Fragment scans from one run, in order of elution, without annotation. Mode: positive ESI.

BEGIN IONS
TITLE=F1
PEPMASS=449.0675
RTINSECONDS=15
383.0811 3
382.0828 4
381.0800 28
366.1088 21
365.1055 100
285.0176 5
284.0245 4
283.0200 33
219.0271 2
204.0545 4
203.0538 48
192.9892 3
186.0456 4
185.0423 19
180.9916 3
162.9766 3
150.9760 3
120.9669 6
END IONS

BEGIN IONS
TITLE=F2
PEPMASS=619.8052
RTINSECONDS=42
558.0175 34
541.0092 10
540.0057 100
477.9901 38
475.9949 19
455.9880 24
415.9724 11
413.9788 14
393.9702 18
353.9586 6
351.9572 7
331.9543 9
290.9270 6
289.9454 6
244.1293 5
235.1085 5
155.0822 12
127.0866 8
END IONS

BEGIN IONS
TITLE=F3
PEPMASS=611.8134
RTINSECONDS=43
611.8119 82
574.3242 11
560.7611 9
535.2797 13
534.7718 33
487.2536 6
486.7489 13
486.2497 19
455.2255 13
437.7277 6
252.1326 15
226.1189 11
156.0854 10
155.0817 100
128.0901 7
127.0870 91
126.0569 6
70.0654 13
END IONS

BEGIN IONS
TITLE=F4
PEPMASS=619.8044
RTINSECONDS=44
558.0172 26
541.0096 12
540.0062 100
477.9904 33
475.9943 17
457.9860 5
455.9889 15
415.9731 15
413.9782 12
393.9705 20
353.9522 5
351.9617 6
331.9551 9
289.9449 6
244.1296 5
155.0816 9
127.0884 7
125.9919 5
END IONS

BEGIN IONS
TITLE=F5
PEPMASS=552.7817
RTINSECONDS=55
524.7719 5
506.7486 6
476.2459 18
475.7448 33
427.7184 8
427.2171 12
340.1602 5
323.1715 6
252.1347 16
244.1306 22
226.1196 17
195.1143 5
156.0852 8
155.0821 100
128.0903 9
127.0869 99
126.0548 7
70.0651 15
END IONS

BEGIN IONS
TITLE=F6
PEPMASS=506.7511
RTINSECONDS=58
506.7501 100
499.2362 3
498.7353 6
498.2374 13
484.7418 5
484.2405 10
443.7256 4
443.2241 14
442.7216 29
385.6950 5
385.1886 9
371.1939 5
244.1301 8
156.0839 4
155.0823 27
147.0775 5
127.0868 35
70.0658 7
END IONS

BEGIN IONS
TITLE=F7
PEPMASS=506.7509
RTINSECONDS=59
506.7496 100
498.7402 7
498.2395 9
484.7371 6
484.2396 7
477.2255 4
443.7273 5
443.2232 16
442.7224 31
394.1930 4
385.6914 4
385.1901 8
371.1911 4
244.1301 8
155.0821 30
147.0773 6
127.0866 31
70.0650 11
END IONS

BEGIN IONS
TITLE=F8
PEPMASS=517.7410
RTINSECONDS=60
517.7405 100
515.7321 8
515.2314 14
514.7329 24
509.7314 14
509.2305 25
506.7199 8
506.2229 12
497.7168 6
496.7336 6
453.7125 7
396.1838 6
372.6626 12
372.1600 28
315.1208 7
266.1105 8
155.0818 13
127.0870 11
END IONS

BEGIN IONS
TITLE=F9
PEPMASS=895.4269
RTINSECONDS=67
895.4256 100
878.4035 4
741.3518 4
653.3095 8
652.3050 20
635.2814 6
634.2961 5
566.2761 3
565.2732 9
548.2462 3
437.2180 3
380.1972 6
331.1621 5
269.1626 3
252.1353 3
244.1305 10
155.0818 6
127.0871 4
END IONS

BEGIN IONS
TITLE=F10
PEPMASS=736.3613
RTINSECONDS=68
736.3604 100
728.8503 7
728.3525 9
727.8480 13
663.8254 11
663.3246 15
608.3110 7
607.8115 9
599.7970 6
599.2984 12
585.8048 7
585.2996 8
496.2657 6
258.1104 11
257.1252 12
214.1311 11
197.1048 16
110.0718 18
END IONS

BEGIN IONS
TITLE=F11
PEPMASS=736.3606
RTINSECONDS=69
736.3605 100
728.8514 6
728.3469 7
727.8461 15
663.8278 9
663.3253 17
607.8113 9
599.8000 10
599.2979 10
585.7986 8
585.2969 7
496.2624 8
412.1938 6
258.1102 7
257.1252 11
214.1299 10
197.1042 12
110.0719 16
END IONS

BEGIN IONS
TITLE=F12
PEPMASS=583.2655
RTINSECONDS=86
558.0178 13
536.2393 11
535.7399 15
451.2284 7
380.1925 9
323.1767 7
307.0872 9
252.1346 9
245.1331 17
244.1296 100
227.1042 13
226.1194 17
198.1259 7
155.0812 37
147.0770 23
140.0694 13
128.0932 9
127.0869 36
END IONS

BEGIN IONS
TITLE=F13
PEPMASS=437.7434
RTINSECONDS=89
381.2341 16
380.2305 58
312.1782 10
284.1813 9
283.1771 62
252.1336 9
244.1302 64
195.1145 12
186.1248 33
167.1186 9
155.0821 87
147.0773 13
129.1026 33
127.0870 100
126.0547 20
110.0713 12
98.0597 9
70.0650 26
END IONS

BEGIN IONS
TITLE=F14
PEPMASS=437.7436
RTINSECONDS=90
381.2347 12
380.2299 55
284.1796 10
283.1774 62
252.1360 13
245.1323 10
244.1302 71
195.1146 13
186.1243 33
167.1182 9
155.0823 77
147.0774 21
129.1023 34
128.0901 8
127.0870 100
126.0555 25
98.0605 16
70.0654 31
END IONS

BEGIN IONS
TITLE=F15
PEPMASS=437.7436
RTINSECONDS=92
381.2328 12
380.2307 49
284.1808 9
283.1773 52
252.1352 11
245.1337 9
244.1300 66
195.1138 14
186.1245 32
167.1185 9
155.0822 82
147.0768 18
129.1027 46
128.0904 9
127.0871 100
126.0556 19
98.0603 13
70.0656 28
END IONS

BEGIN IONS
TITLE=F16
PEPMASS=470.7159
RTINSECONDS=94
470.7142 100
468.2069 10
467.6980 9
464.2170 6
460.1915 6
459.1847 6
416.1914 13
345.0218 6
343.1707 6
340.1494 6
288.0942 9
244.1319 7
191.0462 6
168.0654 6
164.9297 7
135.0015 9
127.0878 8
110.0699 8
END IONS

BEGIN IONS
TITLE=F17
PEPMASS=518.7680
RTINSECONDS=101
509.2313 9
467.7079 13
391.1997 10
380.2274 16
283.1750 12
253.1204 25
252.1349 12
244.1295 61
235.1107 11
233.0935 19
205.1000 19
195.1173 9
155.0825 100
147.0776 13
129.1025 12
127.0871 76
126.0538 12
70.0670 12
END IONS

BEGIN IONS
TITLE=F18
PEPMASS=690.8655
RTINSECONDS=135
690.8636 100
682.8679 4
682.3575 7
653.8387 4
622.3796 4
614.3329 3
605.3533 6
605.2734 2
380.1949 3
369.2242 8
323.1719 2
269.1588 5
175.1158 4
157.1111 2
155.0835 15
128.0904 3
127.0873 19
115.0887 2
END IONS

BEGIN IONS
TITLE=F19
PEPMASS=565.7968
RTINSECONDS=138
509.2923 20
508.2870 63
473.7632 32
473.2609 56
424.7353 29
411.2352 39
376.2090 48
327.6826 20
283.1412 68
266.1138 84
244.1301 100
226.1189 37
186.0882 28
168.0774 36
167.1183 20
129.1026 27
126.0552 26
70.0654 22
END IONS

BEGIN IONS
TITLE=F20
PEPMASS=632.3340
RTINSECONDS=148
632.3249 10
477.2808 10
390.2449 22
380.2293 36
283.1767 33
252.1347 23
244.1285 13
235.1083 8
226.1182 14
195.1131 17
186.1237 18
167.1164 10
155.0818 100
129.1017 26
127.0865 97
126.0548 25
98.0601 12
70.0649 21
END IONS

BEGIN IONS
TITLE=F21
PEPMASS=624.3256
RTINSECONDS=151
622.0278 100
558.0158 3
540.0046 12
477.9888 5
475.9936 2
413.9777 2
393.9712 2
380.2279 6
283.1772 5
252.1343 4
195.1126 3
186.1246 2
157.0964 3
155.0820 20
129.1027 9
127.0866 18
126.0549 3
70.0650 4
END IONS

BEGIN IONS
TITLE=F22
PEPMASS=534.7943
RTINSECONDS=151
526.2980 15
477.2820 19
457.7581 13
409.2323 11
381.2328 12
380.2297 48
360.7060 12
349.1876 12
283.1772 29
252.1349 24
244.1299 35
195.1133 24
167.1185 12
155.0819 100
129.1025 13
127.0869 71
126.0552 25
70.0652 15
END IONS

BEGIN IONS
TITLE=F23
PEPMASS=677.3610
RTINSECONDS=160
508.2870 9
487.2650 12
390.2130 10
380.2296 14
283.1779 11
283.1417 10
252.1359 21
244.1307 35
226.1203 19
195.1142 17
167.1183 11
155.0825 100
129.1032 17
127.0873 78
126.0558 20
110.0717 12
98.0603 10
70.0654 20
END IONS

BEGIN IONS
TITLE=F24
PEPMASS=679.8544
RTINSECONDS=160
487.2650 10
390.2148 8
380.2284 13
283.1780 9
283.1418 9
252.1357 22
244.1306 39
226.1197 21
195.1138 20
167.1188 11
156.0843 10
155.0823 100
129.1027 16
127.0871 79
126.0556 20
110.0716 9
98.0604 10
70.0654 17
END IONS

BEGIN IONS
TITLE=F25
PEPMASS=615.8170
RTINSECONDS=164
526.2967 15
477.2791 15
380.2256 33
349.1859 21
283.1759 23
252.1334 32
244.1286 95
235.1074 12
226.1154 22
195.1116 33
167.1177 20
155.0811 100
129.1020 25
127.0862 80
126.0547 38
115.0854 14
110.0717 12
70.0651 31
END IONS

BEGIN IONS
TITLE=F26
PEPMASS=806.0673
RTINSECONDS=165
806.0670 35
749.7156 16
749.3799 37
749.0464 51
748.7118 46
720.3959 18
623.3428 16
477.2766 20
437.1732 18
380.2249 30
283.1736 15
283.1381 33
244.1273 100
226.1166 69
155.0798 41
127.0854 25
115.0860 21
70.0641 18
END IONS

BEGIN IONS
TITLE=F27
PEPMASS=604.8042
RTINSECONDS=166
526.2895 26
477.2748 27
380.2260 50
283.1745 29
283.1376 33
263.0857 27
244.1269 100
226.1162 79
198.1229 37
195.1112 34
155.0800 90
147.0743 26
129.1016 32
127.0854 54
126.0546 31
110.0705 49
86.0955 24
70.0642 61
END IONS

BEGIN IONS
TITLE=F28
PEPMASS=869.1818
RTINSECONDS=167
869.1779 18
826.6679 16
826.4149 19
755.8518 12
437.1718 12
380.2257 18
283.1373 31
244.1269 100
226.1172 60
198.1228 16
195.1111 11
155.0803 29
147.0749 16
129.1005 16
127.0855 13
126.0532 13
115.0854 12
70.0646 16
END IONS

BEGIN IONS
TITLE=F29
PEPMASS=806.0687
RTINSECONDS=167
749.0462 17
380.2291 35
283.1723 15
283.1376 32
266.1128 30
252.1314 26
244.1274 92
226.1164 48
198.1230 18
195.1119 21
167.1152 16
155.0801 100
129.1019 17
127.0847 68
126.0541 26
115.0857 18
110.0705 16
70.0645 28
END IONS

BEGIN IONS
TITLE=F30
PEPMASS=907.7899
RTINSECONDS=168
907.7900 100
817.4445 21
762.8706 14
720.3939 27
623.3432 26
599.3184 18
598.8167 26
574.3277 12
477.2769 18
457.7532 23
380.2249 37
283.1740 19
283.1371 15
244.1274 71
226.1168 17
185.0910 24
157.0958 35
155.0799 14
END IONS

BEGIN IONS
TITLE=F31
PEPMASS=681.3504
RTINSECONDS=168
623.3438 42
526.2930 18
477.2745 22
380.2242 67
283.1738 47
283.1377 26
252.1323 32
244.1270 50
226.1168 35
195.1107 33
185.0901 21
167.1166 17
157.0958 49
155.0800 100
129.1010 21
127.0855 55
126.0536 34
70.0643 30
END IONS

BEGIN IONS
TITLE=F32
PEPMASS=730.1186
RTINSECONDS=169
477.2753 10
380.2244 18
349.1837 9
331.1583 14
283.1732 10
252.1321 22
245.1300 12
244.1270 100
226.1163 11
195.1109 15
167.1166 9
155.0800 69
147.0753 20
129.1003 8
127.0853 40
126.0535 18
98.0592 9
70.0642 15
END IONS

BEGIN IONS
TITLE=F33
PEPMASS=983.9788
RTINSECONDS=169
983.9811 38
981.4833 13
981.1471 13
980.8173 13
980.4788 17
585.2651 11
536.7449 9
380.2241 16
331.1583 20
252.1321 22
245.1283 10
244.1269 100
226.1155 13
195.1097 9
155.0801 48
147.0753 12
127.0855 29
126.0537 12
END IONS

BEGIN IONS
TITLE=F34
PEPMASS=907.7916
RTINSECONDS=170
907.7902 100
817.4466 20
763.3719 13
762.8690 13
720.3954 29
623.3463 27
599.3179 22
598.8174 27
477.2768 21
457.7542 26
380.2252 46
283.1744 21
283.1387 18
244.1272 81
226.1171 18
185.0907 24
157.0958 41
155.0803 18
END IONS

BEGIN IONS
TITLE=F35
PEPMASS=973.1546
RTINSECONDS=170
973.1537 42
922.4640 13
922.1309 16
921.7985 17
921.4625 14
380.2260 14
349.1845 22
331.1573 14
283.1378 8
252.1322 34
244.1273 72
195.1115 16
157.0952 8
155.0804 100
147.0751 10
127.0857 59
126.0545 13
70.0640 9
END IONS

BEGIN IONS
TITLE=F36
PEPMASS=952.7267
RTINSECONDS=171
952.7260 100
903.9621 35
761.7241 33
761.3880 30
667.3491 35
477.2730 31
380.2249 89
283.1733 43
283.1384 71
244.1280 76
226.1161 69
185.0909 51
157.0959 86
155.0802 82
129.1014 30
127.0851 40
126.0539 37
70.0645 40
END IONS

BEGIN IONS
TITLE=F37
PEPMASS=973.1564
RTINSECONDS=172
973.1566 33
922.1295 19
921.8022 20
380.2243 22
349.1837 15
331.1607 15
283.1729 11
283.1401 11
252.1324 34
244.1274 55
226.1167 21
195.1124 18
185.0916 11
157.0968 12
155.0802 100
127.0858 48
126.0541 15
70.0642 14
END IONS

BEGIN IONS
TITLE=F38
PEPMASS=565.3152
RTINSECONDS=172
451.2628 36
396.2202 28
383.2260 23
354.2122 28
347.6974 29
339.2006 24
322.1740 34
244.1281 100
226.1175 29
208.1064 44
186.1237 35
181.0957 22
155.0814 21
147.0752 27
129.1013 36
127.0856 30
126.0537 29
70.0640 28
END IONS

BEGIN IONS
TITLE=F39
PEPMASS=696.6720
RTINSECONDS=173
694.3441 19
452.2272 10
451.2241 35
354.1741 17
340.1945 15
323.1682 16
252.1304 13
245.1288 12
244.1272 100
243.1438 10
226.1169 43
195.1113 12
155.0798 36
147.0753 18
127.0855 24
126.0542 12
115.0855 15
70.0643 19
END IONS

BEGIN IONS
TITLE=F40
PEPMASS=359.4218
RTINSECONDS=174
277.1391 5
265.0894 5
239.1090 6
231.1213 7
197.1020 8
195.1134 5
179.0910 6
176.1161 9
155.0819 5
152.0782 7
136.0739 15
129.1008 13
120.0795 32
110.0702 100
103.0536 6
95.0574 6
83.0589 5
70.0640 10
END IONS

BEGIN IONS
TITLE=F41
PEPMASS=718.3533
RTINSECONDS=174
502.2789 32
482.2180 50
464.2070 32
383.1530 32
380.2231 37
284.1571 50
283.1404 33
266.1471 41
244.1270 58
226.1170 100
195.1114 35
185.0906 41
157.0966 28
155.0806 81
129.1012 29
127.0862 62
115.0855 31
70.0644 51
END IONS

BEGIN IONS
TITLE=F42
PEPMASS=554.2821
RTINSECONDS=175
554.2806 100
506.2581 7
505.7565 11
448.2264 5
434.7291 10
434.2277 16
310.1572 4
294.1521 4
268.1383 12
240.1437 6
233.1270 4
214.1245 8
213.1218 53
209.0905 5
155.0804 6
127.0858 4
116.0695 10
70.0645 13
END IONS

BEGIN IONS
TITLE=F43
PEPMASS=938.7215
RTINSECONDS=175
938.7221 94
900.4509 23
900.2043 24
899.9521 27
899.7006 14
885.1216 12
786.7409 12
786.4119 14
786.0740 16
354.1738 12
349.1857 14
252.1321 35
244.1270 11
226.1169 32
155.0801 100
127.0855 62
126.0538 11
70.0644 14
END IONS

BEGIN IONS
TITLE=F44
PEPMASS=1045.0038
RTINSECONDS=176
991.4909 9
990.4910 14
765.3802 6
747.3704 7
745.3572 6
695.3444 20
694.3422 67
687.2905 12
452.2310 6
451.2238 22
354.1730 15
245.1303 11
244.1269 100
226.1179 14
204.0848 12
155.0798 16
147.0751 11
138.0544 9
END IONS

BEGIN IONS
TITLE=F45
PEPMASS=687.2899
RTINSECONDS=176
687.2885 8
555.2377 6
440.2130 6
411.1461 25
280.0982 5
279.0951 29
278.1558 8
277.1522 48
251.1008 15
250.1606 13
249.1574 78
248.0855 23
233.0894 5
231.0588 8
137.0779 10
136.0746 100
133.0597 17
86.0958 7
END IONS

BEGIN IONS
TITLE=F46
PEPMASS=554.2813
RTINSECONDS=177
554.2814 100
506.2560 6
505.7568 10
448.2256 5
435.2328 4
434.7291 10
434.2269 16
325.1590 4
304.1714 4
268.1390 9
240.1428 5
233.1255 5
214.1245 8
213.1218 57
209.0893 5
155.0796 6
116.0693 11
70.0645 11
END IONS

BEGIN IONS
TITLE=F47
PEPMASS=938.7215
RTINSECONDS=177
938.7204 80
900.4529 20
900.2038 28
899.9517 23
899.7043 19
885.4565 15
885.1224 27
884.7892 15
786.7401 16
786.4044 30
786.0737 19
354.1720 15
349.1840 14
297.1515 14
252.1315 36
226.1168 35
155.0798 100
127.0851 54
END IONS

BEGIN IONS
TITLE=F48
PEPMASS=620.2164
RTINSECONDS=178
558.0091 34
539.9999 100
477.9837 38
475.9867 22
455.9807 21
415.9671 17
409.1669 18
393.9673 23
373.1723 18
337.1734 24
226.1167 33
226.0806 15
181.0594 15
141.1013 16
128.1055 29
127.0859 14
86.0956 32
70.0639 20
END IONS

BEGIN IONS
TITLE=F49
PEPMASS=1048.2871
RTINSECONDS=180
1048.2870 100
1009.5192 16
985.5067 21
985.1721 21
984.8445 27
984.5082 21
694.3461 19
548.3160 33
451.2587 19
354.1725 15
349.1837 18
252.1313 34
244.1277 32
226.1171 16
204.0845 16
168.0649 16
155.0809 93
127.0852 59
END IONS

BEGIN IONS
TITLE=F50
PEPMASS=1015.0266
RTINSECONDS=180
1015.0252 100
938.4876 7
937.9894 15
937.4888 13
888.9589 3
792.4335 8
791.4317 20
694.3801 6
674.3193 4
549.3165 5
548.3131 20
451.2595 7
349.1834 7
252.1318 13
244.1273 16
226.1169 5
155.0802 32
127.0855 15
END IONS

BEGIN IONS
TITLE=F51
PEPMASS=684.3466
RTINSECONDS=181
597.3282 27
548.3105 27
451.2627 43
396.7229 28
396.2194 66
354.2103 25
349.1827 23
347.6943 50
277.1534 22
252.1331 28
249.1570 23
244.1272 62
226.1166 39
195.1111 24
155.0804 100
136.0746 29
127.0856 81
70.0645 33
END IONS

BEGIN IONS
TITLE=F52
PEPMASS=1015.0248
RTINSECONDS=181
1015.0257 100
938.4913 8
937.9900 14
937.4870 16
792.4343 9
791.4320 20
694.3835 5
674.3173 5
549.3163 7
548.3135 19
451.2610 6
429.2423 3
363.1994 3
349.1844 7
252.1326 13
244.1267 15
155.0802 30
127.0858 15
END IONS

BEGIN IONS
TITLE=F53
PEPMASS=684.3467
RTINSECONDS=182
597.3243 19
548.3125 26
451.2622 35
396.7207 21
396.2201 44
354.2104 19
354.1755 19
349.1841 14
348.1956 15
347.6942 39
252.1320 24
244.1276 57
226.1164 26
195.1115 22
155.0807 100
127.0855 67
126.0540 29
70.0646 31
END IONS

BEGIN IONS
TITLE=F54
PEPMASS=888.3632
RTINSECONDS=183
888.3622 28
756.3113 9
641.2860 18
524.2297 11
479.2272 11
478.2248 42
450.2308 9
433.2043 7
411.1472 21
366.1454 21
365.1426 100
337.1481 8
279.0955 9
277.1526 12
249.1576 10
248.0858 11
202.0808 57
136.0746 20
END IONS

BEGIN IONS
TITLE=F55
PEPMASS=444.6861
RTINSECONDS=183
366.1451 5
365.1424 19
320.1212 11
249.1572 7
233.0912 5
231.0594 9
213.0484 5
203.0833 8
202.0809 74
185.0546 21
174.0861 12
167.0434 6
157.0597 21
137.0781 11
136.0747 100
133.0603 18
119.0473 5
115.0492 9
END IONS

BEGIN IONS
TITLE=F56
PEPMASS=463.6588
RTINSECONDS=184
419.6546 43
419.1532 75
404.1496 19
362.1428 51
353.1338 19
347.1365 57
338.1326 29
329.1194 40
327.1283 18
319.1181 38
318.1229 63
311.1190 26
310.1172 31
270.1098 90
261.1061 100
136.0756 40
110.0708 22
107.0476 65
END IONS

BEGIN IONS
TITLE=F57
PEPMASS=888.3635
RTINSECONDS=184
888.3641 23
756.3088 7
642.2866 7
641.2856 15
524.2294 10
479.2268 9
478.2248 37
450.2301 8
411.1467 20
366.1454 21
365.1428 100
337.1479 8
279.0952 10
277.1525 10
249.1573 11
248.0864 12
202.0811 65
136.0747 21
END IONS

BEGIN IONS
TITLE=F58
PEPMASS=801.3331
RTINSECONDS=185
801.3329 12
554.2545 9
524.2292 14
411.1475 31
392.1938 23
391.1944 100
373.1838 7
279.1007 16
278.1115 82
277.1525 10
251.1182 12
250.1172 82
249.1583 14
248.0866 21
226.1173 15
155.0801 10
136.0752 25
86.0956 10
END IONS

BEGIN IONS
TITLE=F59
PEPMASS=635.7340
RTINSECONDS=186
587.7488 11
587.2479 35
586.7454 57
563.3634 19
538.7610 20
538.2603 61
537.7592 100
528.7537 10
494.7454 17
494.2435 26
445.7352 18
436.2691 11
435.2679 34
288.2009 19
268.0909 14
254.0756 16
175.1179 32
129.1013 11
END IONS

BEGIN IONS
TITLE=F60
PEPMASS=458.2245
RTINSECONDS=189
296.1711 1
295.1626 4
277.1531 1
250.1609 4
249.1576 20
204.1392 1
182.0801 6
165.0537 4
147.0453 1
137.0789 11
136.0746 100
127.0848 1
119.0483 5
110.0702 5
91.0529 3
86.0953 12
70.0651 2
END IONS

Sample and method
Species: Homo sapiens
MS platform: maXis
Preparation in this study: Saliva extracted with standard methanol extraction; C18 reversed-phase UHPLC, Bruker maXis Impact, positive mode LC-MS/MS, 12 min gradient.
Material: saliva
Extract: methanol
Method: Vials
Time: time point 8
Project: SEED - Saliva Metabolomics
Keywords: SEED, Saliva
Accession: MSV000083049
